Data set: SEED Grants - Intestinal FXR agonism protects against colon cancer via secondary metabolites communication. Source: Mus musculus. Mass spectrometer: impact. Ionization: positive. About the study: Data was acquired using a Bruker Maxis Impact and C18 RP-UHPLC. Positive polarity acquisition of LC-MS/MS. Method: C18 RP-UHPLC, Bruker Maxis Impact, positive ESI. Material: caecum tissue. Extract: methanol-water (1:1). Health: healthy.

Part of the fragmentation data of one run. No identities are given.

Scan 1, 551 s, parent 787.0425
Peak m/z, I
787.045, 10000
563.378, 2454
389.251, 1863
447.290, 1556
175.129, 1205
680.461, 1120
506.331, 966
448.294, 946
621.415, 937
505.336, 827

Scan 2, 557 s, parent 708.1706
Peak m/z, I
708.170, 10000
357.068, 1000
361.017, 881
622.028, 824
112.038, 657
300.062, 572
303.059, 552
286.016, 548
284.816, 543
223.063, 539

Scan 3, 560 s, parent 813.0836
Peak m/z, I
505.335, 10000
621.412, 9316
563.383, 8364
447.289, 8066
679.456, 6138
737.513, 5884
389.252, 5469
795.549, 5024
291.218, 4087
117.092, 4072

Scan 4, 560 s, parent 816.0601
Peak m/z, I
816.058, 10000
447.297, 1371
175.132, 1039
621.416, 1032
331.209, 894
679.456, 848
505.336, 845
622.419, 845
563.378, 742
117.098, 652

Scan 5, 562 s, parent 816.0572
Peak m/z, I
816.060, 10000
389.251, 2450
679.469, 1557
117.091, 1371
505.337, 1310
814.538, 1280
563.376, 1218
737.505, 1162
621.407, 1119
429.286, 850

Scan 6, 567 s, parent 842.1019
Peak m/z, I
505.330, 10000
563.370, 9468
679.459, 9434
621.415, 8408
175.132, 6431
389.248, 6392
795.549, 6318
117.090, 5879
737.498, 5786
447.297, 5771

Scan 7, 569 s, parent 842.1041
Peak m/z, I
447.295, 10000
233.175, 8677
621.418, 8062
563.376, 8018
505.336, 7324
175.135, 6553
371.242, 5469
737.505, 5439
389.250, 5396
679.455, 4880

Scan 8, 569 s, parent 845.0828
Peak m/z, I
845.085, 10000
447.294, 1586
389.251, 1562
563.373, 1438
505.334, 1421
621.424, 1314
175.138, 899
679.453, 758
737.494, 629
622.440, 623

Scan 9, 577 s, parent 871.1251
Peak m/z, I
737.505, 10000
447.297, 8862
563.377, 8540
389.250, 7368
233.177, 6914
505.335, 6479
795.544, 6348
679.469, 5225
621.415, 5098
117.093, 4736

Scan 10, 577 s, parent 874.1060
Peak m/z, I
874.100, 10000
563.379, 2246
389.255, 1771
505.333, 1721
679.462, 1694
621.419, 1265
313.198, 1076
737.503, 1073
738.509, 1025
487.318, 933

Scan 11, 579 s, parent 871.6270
Peak m/z, I
563.385, 10000
175.133, 9868
795.549, 8506
737.499, 7163
621.423, 7061
447.291, 6836
389.251, 6216
679.460, 5889
505.340, 5371
853.583, 4656

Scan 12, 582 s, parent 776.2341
Peak m/z, I
355.071, 10000
299.062, 5454
359.027, 4724
371.101, 3020
356.072, 2771
429.090, 2637
223.064, 2595
357.069, 2561
225.042, 2021
285.009, 1858

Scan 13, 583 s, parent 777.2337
Peak m/z, I
355.072, 10000
356.073, 4805
359.025, 2876
357.069, 2224
371.097, 1963
167.054, 1832
299.060, 1785
285.010, 1647
224.063, 1503
430.092, 1359

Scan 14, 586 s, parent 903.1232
Peak m/z, I
903.125, 10000
447.295, 1898
563.374, 1203
679.463, 1199
621.421, 1197
853.587, 1088
389.250, 1079
186.128, 930
680.467, 906
901.151, 900

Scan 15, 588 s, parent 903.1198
Peak m/z, I
903.121, 10000
621.418, 1685
737.502, 1425
679.464, 1375
795.543, 1267
117.092, 1247
563.378, 1127
447.293, 1004
853.587, 914
738.501, 900

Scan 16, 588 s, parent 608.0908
Peak m/z, I
447.294, 10000
505.334, 8408
563.371, 6792
389.254, 6636
525.344, 6494
564.379, 4941
233.173, 4382
313.199, 4363
467.309, 4282
390.258, 4084

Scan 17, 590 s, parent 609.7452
Peak m/z, I
609.745, 10000
389.247, 2309
505.341, 1730
563.382, 1505
447.291, 1321
371.240, 1171
467.815, 1110
186.123, 1049
331.203, 974
233.174, 926

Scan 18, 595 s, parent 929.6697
Peak m/z, I
175.139, 10000
795.548, 7378
389.260, 5928
621.416, 5464
563.381, 5386
505.338, 5337
447.290, 5015
117.094, 3770
679.456, 3723
853.582, 3403

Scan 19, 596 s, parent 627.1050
Peak m/z, I
447.294, 10000
389.249, 7788
505.339, 6431
621.418, 5220
563.369, 5112
448.296, 4373
624.029, 4087
380.743, 3752
331.207, 2837
487.330, 2620

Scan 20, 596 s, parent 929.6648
Peak m/z, I
621.417, 10000
795.545, 8359
737.503, 7583
233.175, 5737
505.333, 5737
389.247, 5059
854.596, 4441
679.465, 4131
291.223, 3750
175.137, 3713

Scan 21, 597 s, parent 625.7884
Peak m/z, I
623.034, 10000
622.029, 3652
447.293, 2241
624.035, 2227
621.418, 1643
505.334, 1534
389.250, 1465
563.375, 991
540.009, 953
541.009, 900

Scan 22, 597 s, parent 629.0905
Peak m/z, I
629.094, 10000
505.336, 2394
563.378, 2273
389.253, 1966
621.422, 1910
447.296, 1743
117.094, 1495
622.420, 1124
390.261, 1118
467.312, 1099

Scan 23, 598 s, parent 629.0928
Peak m/z, I
629.093, 10000
447.292, 1519
563.378, 1355
621.418, 1102
525.345, 1085
505.333, 1044
389.249, 1009
351.227, 891
496.330, 864
564.378, 860

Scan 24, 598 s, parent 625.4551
Peak m/z, I
622.030, 10000
623.032, 4695
540.002, 1049
447.294, 707
475.994, 637
563.380, 518
477.990, 508
389.249, 482
505.337, 472
393.972, 470

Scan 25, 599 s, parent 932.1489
Peak m/z, I
932.145, 10000
447.290, 2013
737.506, 1805
679.468, 1765
795.544, 1656
622.423, 1527
738.508, 1512
621.419, 1486
389.252, 1326
505.334, 1234

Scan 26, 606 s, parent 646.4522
Peak m/z, I
563.376, 10000
505.333, 9609
621.412, 8418
389.248, 7998
447.294, 7720
233.176, 3853
409.269, 3479
467.307, 3420
448.290, 2954
554.371, 2954

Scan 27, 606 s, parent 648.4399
Peak m/z, I
648.442, 10000
621.420, 2725
447.292, 2625
505.335, 1754
563.380, 1575
389.256, 1472
554.368, 1148
313.195, 1047
496.833, 965
438.299, 940

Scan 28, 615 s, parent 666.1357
Peak m/z, I
447.296, 10000
621.419, 5991
505.337, 5796
389.252, 5645
563.379, 4312
438.287, 3313
564.377, 3149
175.133, 2932
448.297, 2690
496.327, 2502

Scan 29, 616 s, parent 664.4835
Peak m/z, I
505.336, 10000
447.289, 8203
389.247, 7808
621.420, 7471
563.379, 7456
136.063, 4429
331.208, 3611
438.293, 3542
371.236, 3069
409.270, 3052

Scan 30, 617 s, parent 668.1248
Peak m/z, I
668.123, 10000
505.331, 2293
447.294, 1793
389.251, 1693
409.263, 1506
467.304, 1424
621.423, 1378
563.379, 1260
525.356, 1204
331.209, 1117

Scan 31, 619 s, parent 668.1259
Peak m/z, I
668.117, 10000
505.333, 3094
447.292, 2196
621.418, 2132
438.290, 1858
467.307, 1758
389.249, 1751
496.336, 1481
563.377, 1437
622.417, 1437

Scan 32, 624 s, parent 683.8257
Peak m/z, I
505.335, 10000
447.295, 8125
679.455, 6982
563.375, 5938
621.422, 5186
525.349, 3850
389.253, 3782
467.311, 3601
313.197, 3362
622.415, 3181

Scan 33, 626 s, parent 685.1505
Peak m/z, I
505.333, 10000
621.418, 8296
447.294, 7603
389.255, 6675
679.460, 5874
438.287, 5708
680.461, 5278
563.377, 4565
233.176, 4395
409.269, 4153

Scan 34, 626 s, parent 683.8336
Peak m/z, I
447.293, 10000
505.335, 8394
389.252, 6768
621.416, 6313
563.374, 5981
679.465, 5425
438.289, 4324
233.178, 4277
175.133, 4011
496.330, 3853

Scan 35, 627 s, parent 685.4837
Peak m/z, I
505.335, 10000
447.294, 7905
621.417, 7202
389.254, 6240
679.459, 6182
563.378, 5913
438.290, 4526
467.309, 4072
313.197, 2776
680.459, 2776

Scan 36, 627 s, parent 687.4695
Peak m/z, I
687.469, 10000
447.296, 3553
389.253, 2694
679.469, 2612
563.375, 2347
467.303, 2290
409.766, 2099
438.291, 2002
409.270, 1963
505.330, 1723

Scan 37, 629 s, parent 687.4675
Peak m/z, I
687.470, 10000
447.294, 2754
679.459, 2147
563.385, 1638
505.347, 1594
496.335, 1529
438.287, 1504
467.310, 1454
389.252, 1318
621.425, 1173

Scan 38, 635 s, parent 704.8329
Peak m/z, I
117.092, 10000
505.334, 8179
389.252, 7656
679.460, 6011
175.133, 5820
438.293, 5566
496.324, 5381
447.295, 5308
380.249, 5098
621.429, 4563

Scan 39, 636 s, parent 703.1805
Peak m/z, I
679.459, 10000
447.299, 9277
621.421, 6807
563.379, 6665
438.288, 6646
389.249, 6587
505.336, 5425
467.306, 5229
233.173, 4712
175.132, 4241

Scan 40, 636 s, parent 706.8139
Peak m/z, I
706.812, 10000
438.288, 3470
505.336, 2472
447.293, 2353
554.373, 2295
233.178, 2186
679.461, 2068
389.252, 1890
409.267, 1872
563.377, 1717

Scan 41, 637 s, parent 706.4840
Peak m/z, I
706.483, 10000
505.332, 2211
679.458, 1990
621.426, 1844
563.375, 1832
389.247, 1587
447.289, 1523
175.137, 1166
438.289, 1143
313.200, 1008

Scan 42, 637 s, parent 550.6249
Peak m/z, I
550.628, 10000
176.068, 883
80.949, 719
298.340, 651
549.049, 632
120.991, 565
160.993, 550
184.886, 473
231.064, 463
269.994, 425

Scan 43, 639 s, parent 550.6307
Peak m/z, I
550.629, 10000
175.034, 947
337.962, 655
176.063, 569
140.066, 551
249.154, 538
190.896, 474
327.112, 457
298.353, 439
269.013, 414

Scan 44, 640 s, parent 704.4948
Peak m/z, I
563.376, 10000
447.294, 5977
505.333, 5269
389.249, 4878
117.091, 3799
621.418, 3779
679.466, 3748
622.422, 3560
438.293, 3489
467.305, 3335

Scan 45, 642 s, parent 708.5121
Peak m/z, I
495.268, 10000
551.329, 9521
706.484, 8271
607.390, 7827
663.453, 5171
706.150, 5020
706.814, 4202
608.394, 4019
664.457, 3467
552.331, 3298

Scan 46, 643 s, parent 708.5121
Peak m/z, I
495.265, 10000
551.329, 9033
607.391, 7510
663.457, 5723
706.483, 4460
608.395, 2712
552.331, 2688
664.456, 2505
496.270, 2493
706.817, 2042

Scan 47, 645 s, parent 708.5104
Peak m/z, I
551.329, 10000
495.270, 8379
706.147, 6953
706.479, 6724
607.391, 4358
663.453, 3669
706.820, 3455
608.390, 1727
664.451, 1627
552.331, 1399

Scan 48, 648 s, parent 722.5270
Peak m/z, I
621.426, 10000
505.336, 9370
447.291, 9268
679.459, 8081
117.092, 7129
175.136, 6885
389.250, 6484
233.177, 6270
563.379, 4480
438.284, 4426

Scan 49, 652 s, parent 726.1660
Peak m/z, I
726.163, 10000
505.341, 3218
447.293, 3207
563.375, 3028
679.457, 2920
467.311, 2311
525.361, 1830
621.420, 1819
670.949, 1657
554.386, 1640

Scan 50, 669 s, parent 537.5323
Peak m/z, I
282.280, 10000
283.282, 1537
281.294, 1355
299.305, 1180
284.287, 244
310.312, 221
177.074, 190
176.045, 172
198.995, 156
160.033, 145

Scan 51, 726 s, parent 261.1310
Peak m/z, I
261.130, 10000
148.111, 1061
97.040, 559
202.131, 551
150.103, 502
245.151, 493
178.172, 485
204.052, 461
124.084, 444
178.216, 444

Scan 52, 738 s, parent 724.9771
Peak m/z, I
701.962, 10000
703.960, 4873
683.949, 3093
702.963, 1787
711.954, 1627
681.954, 1028
685.947, 989
713.953, 843
582.020, 790
602.013, 731

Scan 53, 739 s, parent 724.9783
Peak m/z, I
701.961, 10000
703.959, 5195
683.952, 2769
681.959, 1572
711.954, 1371
702.963, 1138
602.022, 799
582.022, 717
704.956, 695
724.974, 589

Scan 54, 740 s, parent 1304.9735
Peak m/z, I
701.961, 10000
703.960, 4250
1304.969, 2098
683.954, 1432
702.961, 1339
711.965, 910
685.948, 770
704.969, 690
713.949, 522
684.950, 377

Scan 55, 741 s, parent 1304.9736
Peak m/z, I
701.962, 10000
703.960, 4336
1304.966, 2081
683.957, 1799
702.965, 1735
711.961, 975
685.961, 481
713.953, 405
704.960, 371
582.016, 307
